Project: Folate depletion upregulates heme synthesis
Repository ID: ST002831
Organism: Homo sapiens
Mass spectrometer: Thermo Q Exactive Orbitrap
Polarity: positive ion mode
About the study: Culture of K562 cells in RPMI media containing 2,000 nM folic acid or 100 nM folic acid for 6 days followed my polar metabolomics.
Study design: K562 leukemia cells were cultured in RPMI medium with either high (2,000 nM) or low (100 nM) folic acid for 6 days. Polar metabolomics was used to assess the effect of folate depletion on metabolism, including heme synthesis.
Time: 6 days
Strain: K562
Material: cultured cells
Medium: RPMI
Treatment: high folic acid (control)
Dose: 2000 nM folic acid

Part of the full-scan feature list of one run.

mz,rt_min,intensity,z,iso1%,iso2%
157.080,9.48,2.2e5,-,-,-
245.077,9.48,1.8e5,-,-,-
272.172,9.48,1.7e5,-,-,-
214.035,9.48,1.3e5,-,-,-
155.107,9.48,1.2e5,-,-,-
162.022,9.52,1.5e6,-,-,-
637.158,9.52,1.2e6,1,23,-
291.065,9.52,8.9e5,-,-,-
142.032,9.52,6.4e5,-,-,-
290.081,9.52,5.7e5,-,-,-
76.020,9.52,5.2e5,-,-,-
84.044,9.52,4.8e5,-,-,-
214.091,9.52,3.2e5,-,-,-
251.000,9.52,2.2e5,-,-,-
315.175,9.52,2.1e5,-,-,-
101.060,9.52,2.1e5,-,-,-
308.067,9.55,1.5e6,-,-,-
307.948,9.55,7.8e5,-,-,-
333.176,9.55,7.8e5,-,-,-
77.022,9.55,4.6e5,-,-,-
346.038,9.55,4.6e5,-,-,-
308.240,9.55,4.4e5,-,-,-
519.180,9.55,4.4e5,-,-,-
162.076,9.55,4.3e5,-,-,-
116.017,9.55,3.0e5,-,-,-
247.093,9.55,2.1e5,-,-,-
252.108,9.59,1.1e6,-,-,-
120.066,9.59,1.1e6,-,-,-
298.097,9.59,1.0e6,-,-,-
194.085,9.59,3.7e5,-,-,-
185.092,9.59,2.3e5,-,-,-
250.093,9.63,9.3e5,-,-,-
309.129,9.63,6.3e5,-,-,-
198.053,9.66,1.1e6,-,-,-
148.067,9.70,1.3e6,-,-,-
184.058,9.70,1.3e6,-,-,-
395.161,9.70,9.9e5,-,-,-
582.211,9.70,8.2e5,-,-,-
131.034,9.70,6.2e5,-,-,-
183.801,9.70,4.8e5,-,-,-
149.058,9.73,7.8e5,-,-,-
238.045,9.73,4.9e5,-,-,-
71.073,9.73,4.1e5,-,-,-
80.974,9.73,3.4e5,-,-,-
86.096,9.77,1.6e6,-,-,-
166.063,9.77,7.9e5,-,-,-
148.109,9.77,4.8e5,-,-,-
149.024,9.77,3.9e5,-,-,-
184.045,9.80,1.5e6,-,-,-
263.055,9.80,6.7e5,-,-,-
345.106,9.80,4.1e5,-,-,-
428.109,9.84,6.0e5,-,-,-
184.053,9.87,7.4e5,-,-,-
323.088,9.87,3.4e5,-,-,-
74.024,9.91,1.3e6,-,-,-
264.048,9.91,7.0e5,-,-,-
222.029,9.91,5.3e5,-,-,-
264.055,9.91,4.0e5,-,-,-
464.098,9.91,2.3e5,-,-,-
173.021,9.95,1.5e6,-,-,-
263.050,9.95,6.4e5,-,-,-
378.069,9.95,4.0e5,-,-,-
123.040,9.95,3.0e5,-,-,-
278.087,9.95,1.4e5,-,-,-
760.585,9.98,4.3e5,-,-,-
271.104,9.98,3.8e5,-,-,-
450.019,9.98,3.4e5,-,-,-
195.004,9.98,2.7e5,-,-,-
110.071,9.98,2.2e5,-,-,-
90.055,9.98,1.4e5,-,-,-
522.137,10.02,1.1e6,1,17,-
227.223,10.02,6.4e5,-,-,-
200.056,10.02,5.8e5,-,-,-
219.098,10.02,3.4e5,-,-,-
288.071,10.02,3.3e5,-,-,-
298.097,10.02,2.0e5,-,-,-
119.086,10.02,1.7e5,-,-,-
489.115,10.05,1.4e6,-,-,-
250.092,10.05,7.6e5,-,-,-
178.071,10.05,3.4e5,-,-,-
428.180,10.05,3.4e5,-,-,-
361.052,10.05,3.3e5,-,-,-
761.588,10.05,2.7e5,-,-,-
309.129,10.09,6.1e5,-,-,-
277.151,10.09,3.2e5,-,-,-
310.113,10.09,2.9e5,-,-,-
755.141,10.09,2.1e5,-,-,-
325.043,10.09,1.7e5,-,-,-
88.076,10.09,1.6e5,-,-,-
230.187,10.09,1.2e5,-,-,-
212.043,10.13,1.6e6,-,-,-
405.010,10.13,1.5e6,-,-,-
630.071,10.13,1.2e6,-,-,-
276.119,10.13,9.7e5,-,-,-
300.084,10.13,8.4e5,-,-,-
773.153,10.13,7.8e5,-,-,-
315.059,10.13,7.2e5,-,-,-
215.067,10.13,7.2e5,-,-,-
259.114,10.13,4.6e5,-,-,-
757.089,10.13,4.5e5,-,-,-
202.107,10.13,4.3e5,-,-,-
215.016,10.13,4.0e5,-,-,-
220.082,10.13,3.7e5,-,-,-
104.079,10.13,3.4e5,-,-,-
348.070,10.13,3.3e5,-,-,-
116.071,10.13,3.0e5,-,-,-
625.115,10.13,2.8e5,-,-,-
251.000,10.13,2.2e5,-,-,-
132.077,10.13,1.8e5,-,-,-
483.151,10.13,1.4e5,-,-,-
615.155,10.16,1.2e6,1,21,-
144.066,10.16,9.1e5,-,-,-
422.036,10.16,7.5e5,-,-,-
105.104,10.16,4.9e5,-,-,-
205.082,10.16,4.2e5,-,-,-
476.097,10.16,3.5e5,-,-,-
274.092,10.16,3.3e5,-,-,-
126.055,10.16,3.1e5,-,-,-
709.328,10.16,2.9e5,-,-,-
791.154,10.16,2.5e5,-,-,-
210.061,10.16,2.0e5,-,-,-
184.092,10.16,1.9e5,-,-,-
184.103,10.16,1.9e5,-,-,-
209.032,10.16,1.8e5,-,-,-
252.998,10.16,1.8e5,-,-,-
164.035,10.16,1.7e5,-,-,-
433.332,10.16,1.6e5,-,-,-
166.014,10.16,1.2e5,-,-,-
155.107,10.16,1.2e5,-,-,-
324.059,10.20,1.6e6,-,-,-
210.040,10.20,1.2e6,-,-,-
104.110,10.20,1.1e6,-,-,-
239.032,10.20,4.1e5,-,-,-
112.051,10.20,4.0e5,-,-,-
104.136,10.20,3.2e5,-,-,-
631.074,10.20,2.4e5,-,-,-
224.077,10.20,1.7e5,-,-,-
180.030,10.20,1.2e5,-,-,-
233.059,10.20,1.1e5,-,-,-
104.102,10.23,5.5e5,-,-,-
340.028,10.23,5.0e5,-,-,-
184.005,10.23,4.1e5,-,-,-
171.006,10.23,3.8e5,-,-,-
167.068,10.23,2.6e5,-,-,-
292.103,10.23,2.2e5,-,-,-
251.047,10.23,1.5e5,-,-,-
121.069,10.23,1.3e5,-,-,-
204.050,10.27,1.2e6,-,-,-
98.984,10.27,9.4e5,-,-,-
174.040,10.27,3.9e5,-,-,-
198.040,10.27,3.0e5,-,-,-
245.077,10.27,2.5e5,-,-,-
709.663,10.27,2.4e5,-,-,-
260.053,10.27,2.3e5,-,-,-
365.113,10.27,2.2e5,-,-,-
187.024,10.27,2.0e5,-,-,-
811.130,10.27,1.8e5,-,-,-
113.024,10.27,1.7e5,-,-,-
182.045,10.27,1.5e5,-,-,-
192.988,10.27,1.5e5,-,-,-
157.013,10.27,1.4e5,-,-,-
277.123,10.27,1.1e5,-,-,-
216.051,10.31,8.3e5,-,-,-
155.045,10.31,4.6e5,-,-,-
233.066,10.31,4.5e5,-,-,-
215.055,10.31,4.2e5,-,-,-
260.077,10.31,4.0e5,-,-,-
173.056,10.31,3.9e5,-,-,-
868.139,10.31,3.7e5,-,-,-
188.053,10.31,3.4e5,-,-,-
652.053,10.31,2.7e5,-,-,-
144.982,10.31,2.3e5,-,-,-
270.045,10.31,2.2e5,-,-,-
127.050,10.31,2.0e5,-,-,-
278.124,10.31,1.9e5,-,-,-
139.098,10.31,1.3e5,-,-,-
208.082,10.31,1.2e5,-,-,-
310.113,10.34,1.7e5,-,-,-
411.067,10.34,1.5e5,-,-,-
315.119,10.34,1.4e5,-,-,-
179.107,10.34,1.3e5,-,-,-
349.055,10.38,4.8e5,-,-,-
492.009,10.38,3.3e5,-,-,-
137.046,10.38,2.9e5,-,-,-
387.095,10.38,1.5e5,-,-,-
171.138,10.38,1.1e5,-,-,-
144.048,10.41,1.4e6,-,-,-
184.082,10.41,4.7e5,-,-,-
231.027,10.41,2.2e5,-,-,-
347.168,10.41,2.1e5,-,-,-
189.135,10.41,1.5e5,-,-,-
200.103,10.41,1.2e5,-,-,-
328.012,10.41,1.1e5,-,-,-
263.013,10.45,1.5e6,-,-,-
131.118,10.45,1.4e6,1,7,-
191.067,10.45,1.2e6,1,9,-
213.048,10.45,1.0e6,-,-,-
330.073,10.45,8.9e5,1,18,-
114.092,10.45,7.6e5,-,-,-
278.987,10.45,3.4e5,-,-,-
